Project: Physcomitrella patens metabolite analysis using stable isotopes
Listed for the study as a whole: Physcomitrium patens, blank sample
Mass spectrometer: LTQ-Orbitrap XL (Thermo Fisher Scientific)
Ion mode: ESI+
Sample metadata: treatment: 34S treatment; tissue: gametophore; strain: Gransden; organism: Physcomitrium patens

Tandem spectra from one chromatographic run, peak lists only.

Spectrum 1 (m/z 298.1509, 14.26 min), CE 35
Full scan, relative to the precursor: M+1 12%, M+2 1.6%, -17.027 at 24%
dominant [above 50% of base peak]:
119.0089
major [20-50%]:
101.0727
minor [5-20%]:
250.2473
trace [below 5%]:
152.1416 200.1245 228.2164

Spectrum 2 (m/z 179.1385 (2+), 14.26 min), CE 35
dominant [above 50% of base peak]:
170.7161
major [20-50%]:
286.2228
minor [5-20%]:
72.0667 149.6928 155.1929 269.1739
trace [below 5%]:
241.2433 270.2676 287.1652

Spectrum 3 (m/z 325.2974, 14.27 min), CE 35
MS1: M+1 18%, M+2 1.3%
dominant [above 50% of base peak]:
266.1842
major [20-50%]:
210.1770
minor [5-20%]:
196.1550 238.2915

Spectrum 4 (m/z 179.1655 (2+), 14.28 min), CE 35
dominant [above 50% of base peak]:
170.7726
minor [5-20%]:
72.0446 149.6994 269.1321 286.2439 288.3025
trace [below 5%]:
55.1200 155.1124 171.7043 241.2344 270.1523 287.2756

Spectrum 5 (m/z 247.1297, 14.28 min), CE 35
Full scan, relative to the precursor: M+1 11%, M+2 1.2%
dominant [above 50% of base peak]:
118.0826
major [20-50%]:
230.1292
minor [5-20%]:
184.0693 229.2224
trace [below 5%]:
130.0975

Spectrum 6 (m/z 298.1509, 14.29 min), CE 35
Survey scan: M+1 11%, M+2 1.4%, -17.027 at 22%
dominant [above 50% of base peak]:
119.0133
major [20-50%]:
101.0316
minor [5-20%]:
152.1769 250.2345
trace [below 5%]:
200.1160 228.1557

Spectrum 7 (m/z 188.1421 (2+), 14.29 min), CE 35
dominant [above 50% of base peak]:
107.0486 210.1286 302.2169
major [20-50%]:
58.0136 59.0547 126.0826 232.1777 316.2325 317.2382
minor [5-20%]:
60.0328 142.1981 170.0690 211.2229 217.1931 218.1650 233.3009 303.2765 304.2526 318.2298
trace [below 5%]:
72.1868 108.0023 127.1038 158.8730 178.9680 179.7872 260.3697 274.3424 305.2280

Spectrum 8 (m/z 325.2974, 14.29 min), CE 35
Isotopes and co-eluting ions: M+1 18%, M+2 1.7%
dominant [above 50% of base peak]:
266.2137
minor [5-20%]:
196.1494 210.2152 238.2523
trace [below 5%]:
179.0805

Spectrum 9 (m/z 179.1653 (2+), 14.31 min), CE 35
dominant [above 50% of base peak]:
170.7343
minor [5-20%]:
149.6320 269.1512 286.2142
trace [below 5%]:
72.0576 171.7463 270.2019 287.2197

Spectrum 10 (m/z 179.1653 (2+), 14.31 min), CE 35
dominant [above 50% of base peak]:
170.7737
minor [5-20%]:
149.5962 269.1691 286.2390
trace [below 5%]:
71.9977 270.1306

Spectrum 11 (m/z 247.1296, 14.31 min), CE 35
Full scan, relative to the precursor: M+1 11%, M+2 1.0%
dominant [above 50% of base peak]:
118.0734
major [20-50%]:
230.1268
minor [5-20%]:
72.0284 184.0981 229.0689
trace [below 5%]:
130.0818

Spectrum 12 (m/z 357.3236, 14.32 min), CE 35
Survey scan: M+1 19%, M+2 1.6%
dominant [above 50% of base peak]:
241.2522 298.2717
major [20-50%]:
269.2122
minor [5-20%]:
182.0723 210.1360 212.2419 228.2372 281.3239
trace [below 5%]:
211.1440 227.0837 270.2497

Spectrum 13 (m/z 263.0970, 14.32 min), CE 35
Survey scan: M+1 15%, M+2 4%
dominant [above 50% of base peak]:
149.0597 232.0969 233.1497 245.1037
major [20-50%]:
115.0728 222.0830
minor [5-20%]:
199.1367 200.1373 234.1263 246.0388
trace [below 5%]:
122.0298 148.0518 150.1524 174.1771 187.1448 212.1923 216.1254 217.1613 229.1478 230.1349

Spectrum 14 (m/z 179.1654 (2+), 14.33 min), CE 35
dominant [above 50% of base peak]:
170.7697
minor [5-20%]:
149.7002 269.1887 286.2335
trace [below 5%]:
72.0902 171.7587 241.3401 270.1925 287.2932

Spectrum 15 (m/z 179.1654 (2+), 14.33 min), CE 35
dominant [above 50% of base peak]:
170.7677
minor [5-20%]:
149.6945 269.1425 286.3411
trace [below 5%]:
270.2564

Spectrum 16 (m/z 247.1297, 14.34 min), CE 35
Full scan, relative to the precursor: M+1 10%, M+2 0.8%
dominant [above 50% of base peak]:
118.1179
major [20-50%]:
230.1293
minor [5-20%]:
184.1329 229.2582

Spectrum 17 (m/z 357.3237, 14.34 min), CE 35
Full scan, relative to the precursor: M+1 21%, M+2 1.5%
dominant [above 50% of base peak]:
241.2339 298.2394
major [20-50%]:
269.2260
minor [5-20%]:
114.1440 182.1509 210.1936 212.2242 228.1577 270.3048 281.2366
trace [below 5%]:
141.1072 202.2117 211.1707 227.1317

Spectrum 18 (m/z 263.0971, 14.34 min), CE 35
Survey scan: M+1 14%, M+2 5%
dominant [above 50% of base peak]:
149.0768 232.1104 233.1390 245.1809
major [20-50%]:
115.0451 222.1080 263.0941
minor [5-20%]:
199.1405 200.1397 229.2006 234.1475 246.0141
trace [below 5%]:
148.0750 174.1657 201.1997 212.2568 217.1560 230.0665

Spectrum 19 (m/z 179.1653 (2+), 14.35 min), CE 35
dominant [above 50% of base peak]:
170.7793
minor [5-20%]:
149.6879 269.1096 286.2379
trace [below 5%]:
55.0168 72.0842 171.7551 241.3578 270.1642 287.2841

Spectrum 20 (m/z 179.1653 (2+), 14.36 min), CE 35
dominant [above 50% of base peak]:
170.7840
minor [5-20%]:
149.6971 269.1727 286.2870
trace [below 5%]:
270.2096

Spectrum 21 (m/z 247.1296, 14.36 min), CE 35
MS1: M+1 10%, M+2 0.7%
dominant [above 50% of base peak]:
118.0911
major [20-50%]:
230.1151
minor [5-20%]:
72.0507 184.0913 229.0764
trace [below 5%]:
130.0229

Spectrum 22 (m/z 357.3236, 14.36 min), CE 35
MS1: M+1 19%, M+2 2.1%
dominant [above 50% of base peak]:
241.2872 269.1779 298.2108
minor [5-20%]:
182.1731 211.1740 228.2710
trace [below 5%]:
141.1326 210.1717 212.2568 227.1850 280.3402

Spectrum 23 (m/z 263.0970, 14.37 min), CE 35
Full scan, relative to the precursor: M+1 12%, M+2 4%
dominant [above 50% of base peak]:
149.1201 232.0759 233.2040 245.1069
major [20-50%]:
115.0423 222.1513
minor [5-20%]:
148.1399 174.1387 199.1062 200.1189 217.2042 229.1412 234.2784 245.9460
trace [below 5%]:
147.1588 150.1366 187.2366 192.0598 216.1028 230.1642 240.1731

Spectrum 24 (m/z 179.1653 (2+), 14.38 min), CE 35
dominant [above 50% of base peak]:
170.7673
minor [5-20%]:
149.7547 269.1576 286.2310
trace [below 5%]:
55.0807 72.0827 171.8086 241.3589 287.3080

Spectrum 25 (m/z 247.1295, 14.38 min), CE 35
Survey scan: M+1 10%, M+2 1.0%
dominant [above 50% of base peak]:
118.0327
major [20-50%]:
230.1307
minor [5-20%]:
71.9956 184.0990 229.1238
trace [below 5%]:
130.1027

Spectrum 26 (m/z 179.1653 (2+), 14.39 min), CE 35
dominant [above 50% of base peak]:
170.6040
major [20-50%]:
171.2532
minor [5-20%]:
149.6737 269.1563 286.2516
trace [below 5%]:
241.2769 270.2435 287.2888

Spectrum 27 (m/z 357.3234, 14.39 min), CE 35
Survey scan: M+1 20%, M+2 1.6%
dominant [above 50% of base peak]:
241.2646 269.2136 298.2618
major [20-50%]:
114.1528
minor [5-20%]:
227.0640 228.2005 281.2584
trace [below 5%]:
210.1432 211.1743 212.2339

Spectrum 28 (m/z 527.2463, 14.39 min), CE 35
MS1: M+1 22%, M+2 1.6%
dominant [above 50% of base peak]:
247.1502 482.2455 483.2087 509.1149
major [20-50%]:
508.1537
minor [5-20%]:
365.1103 465.1580
trace [below 5%]:
183.9915 230.0985 269.0070 364.1702 398.0509 404.2707 408.7473 421.4302 422.1121 464.1975 510.1407 517.8980

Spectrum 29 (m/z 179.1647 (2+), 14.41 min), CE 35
dominant [above 50% of base peak]:
170.7775
minor [5-20%]:
149.6727 269.1470 286.3582
trace [below 5%]:
55.0609 72.0706 171.7281 241.2780 270.2505 287.3381

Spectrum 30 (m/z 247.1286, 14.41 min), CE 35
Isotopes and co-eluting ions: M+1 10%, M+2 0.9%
dominant [above 50% of base peak]:
118.0464
major [20-50%]:
230.1329
minor [5-20%]:
72.0707 184.0514 229.2145

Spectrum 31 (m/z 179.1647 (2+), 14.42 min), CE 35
dominant [above 50% of base peak]:
170.8121
minor [5-20%]:
149.7295 269.1333 286.2542
trace [below 5%]:
270.1530 287.3597

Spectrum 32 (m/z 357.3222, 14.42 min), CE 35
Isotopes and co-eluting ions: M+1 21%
dominant [above 50% of base peak]:
241.2322 269.1851 298.2477
minor [5-20%]:
114.0670 228.2507 281.2395
trace [below 5%]:
182.0125 200.2307 210.1771 212.2523 227.1244 270.3361 294.2335

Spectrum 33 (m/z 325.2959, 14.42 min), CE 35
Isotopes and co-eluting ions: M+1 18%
dominant [above 50% of base peak]:
266.2383
major [20-50%]:
210.2097
minor [5-20%]:
238.2680

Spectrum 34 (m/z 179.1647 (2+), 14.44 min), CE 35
dominant [above 50% of base peak]:
170.7866
minor [5-20%]:
149.7497 269.1466 286.2587
trace [below 5%]:
54.9948 72.1155 171.7478 241.2180 270.1999 287.3261

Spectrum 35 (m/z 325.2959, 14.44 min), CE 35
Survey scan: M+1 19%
dominant [above 50% of base peak]:
266.1828
major [20-50%]:
210.1684
minor [5-20%]:
238.2552

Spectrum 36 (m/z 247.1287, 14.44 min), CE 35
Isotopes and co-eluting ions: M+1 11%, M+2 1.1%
dominant [above 50% of base peak]:
118.0290
major [20-50%]:
230.1431
minor [5-20%]:
72.0264 184.1207 229.0814

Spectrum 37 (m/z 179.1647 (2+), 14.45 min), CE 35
dominant [above 50% of base peak]:
170.7727
minor [5-20%]:
149.7107 269.1708 286.2770
trace [below 5%]:
72.0205 241.2679 270.2406

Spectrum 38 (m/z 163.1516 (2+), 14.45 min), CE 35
dominant [above 50% of base peak]:
59.0613 224.2253 252.2289
major [20-50%]:
57.9872 60.1244 266.2457
minor [5-20%]:
133.6562 182.2628 210.1914 225.3095 253.3168 267.1862 268.1933
trace [below 5%]:
211.1478 254.2942

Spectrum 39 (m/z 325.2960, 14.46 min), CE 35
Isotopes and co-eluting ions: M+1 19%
dominant [above 50% of base peak]:
266.2154
major [20-50%]:
210.1981
minor [5-20%]:
238.2672 267.2242
trace [below 5%]:
211.2162

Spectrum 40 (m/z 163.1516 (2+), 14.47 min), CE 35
dominant [above 50% of base peak]:
59.0044 224.1784 252.2465
major [20-50%]:
58.0191 266.2420
minor [5-20%]:
60.1097 182.0913 225.1847 253.2488 267.1113 268.2802
trace [below 5%]:
112.5603 133.7491 210.3181 211.3070

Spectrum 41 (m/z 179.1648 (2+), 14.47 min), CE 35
dominant [above 50% of base peak]:
170.7575
minor [5-20%]:
149.6536 269.1578 286.3113
trace [below 5%]:
55.0299 72.0394 241.2560

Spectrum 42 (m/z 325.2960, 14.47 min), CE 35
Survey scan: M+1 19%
dominant [above 50% of base peak]:
267.2560
major [20-50%]:
211.1837
minor [5-20%]:
210.2396
trace [below 5%]:
238.2565

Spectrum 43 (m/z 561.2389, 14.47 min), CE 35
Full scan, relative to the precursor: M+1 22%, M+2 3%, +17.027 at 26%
dominant [above 50% of base peak]:
380.6812 398.8514 442.3371 443.0062 543.2047
major [20-50%]:
379.8591 398.1360
minor [5-20%]:
263.0287 302.0537 324.8575 429.4408 432.2205 516.8414 517.4442 525.0732 528.9514 532.1008 542.1732 544.1593 550.6302
trace [below 5%]:
303.2058 383.1705 424.2372 428.4225 431.4390 499.0928 500.1492 552.0892

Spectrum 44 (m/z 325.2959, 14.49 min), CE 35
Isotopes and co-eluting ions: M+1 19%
dominant [above 50% of base peak]:
266.2137
major [20-50%]:
210.1904
minor [5-20%]:
238.2528 267.2634

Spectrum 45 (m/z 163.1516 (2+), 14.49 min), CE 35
dominant [above 50% of base peak]:
59.0311 224.2261 252.2452
major [20-50%]:
57.9751 60.0418 266.2258 267.1552
minor [5-20%]:
133.8027 182.1722 210.2059 225.2124 253.2399 268.2988
trace [below 5%]:
211.1203 254.2461

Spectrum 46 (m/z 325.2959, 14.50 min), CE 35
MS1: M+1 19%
dominant [above 50% of base peak]:
267.2434
major [20-50%]:
211.2204
trace [below 5%]:
238.2382

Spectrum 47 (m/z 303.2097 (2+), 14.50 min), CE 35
dominant [above 50% of base peak]:
163.3152

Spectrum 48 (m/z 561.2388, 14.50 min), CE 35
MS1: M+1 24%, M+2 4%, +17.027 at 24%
dominant [above 50% of base peak]:
398.7175 442.7563
major [20-50%]:
380.3817 543.2894
minor [5-20%]:
302.1743 324.9994 381.0751 397.8738 431.3555 432.2780 441.7513 486.1426 517.2794 525.0555 542.4085
trace [below 5%]:
218.8976 301.1570 413.8475 415.2643 516.2095 538.0209 539.1942

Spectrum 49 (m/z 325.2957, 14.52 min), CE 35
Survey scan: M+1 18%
dominant [above 50% of base peak]:
266.2084
major [20-50%]:
210.1540
minor [5-20%]:
238.2524 267.3330
trace [below 5%]:
182.2138 211.2604

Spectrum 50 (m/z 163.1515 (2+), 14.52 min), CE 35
dominant [above 50% of base peak]:
59.0391 224.1907 252.2429
major [20-50%]:
58.0171 60.0298 253.2310 266.2043 267.2727
minor [5-20%]:
133.7908 182.2613 210.2413 211.1147 225.2824 268.3780
trace [below 5%]:
112.5954 254.2460

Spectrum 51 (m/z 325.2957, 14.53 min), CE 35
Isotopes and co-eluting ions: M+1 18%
dominant [above 50% of base peak]:
267.2256
major [20-50%]:
211.2662 266.2619
minor [5-20%]:
210.1968 239.3009
trace [below 5%]:
238.2423
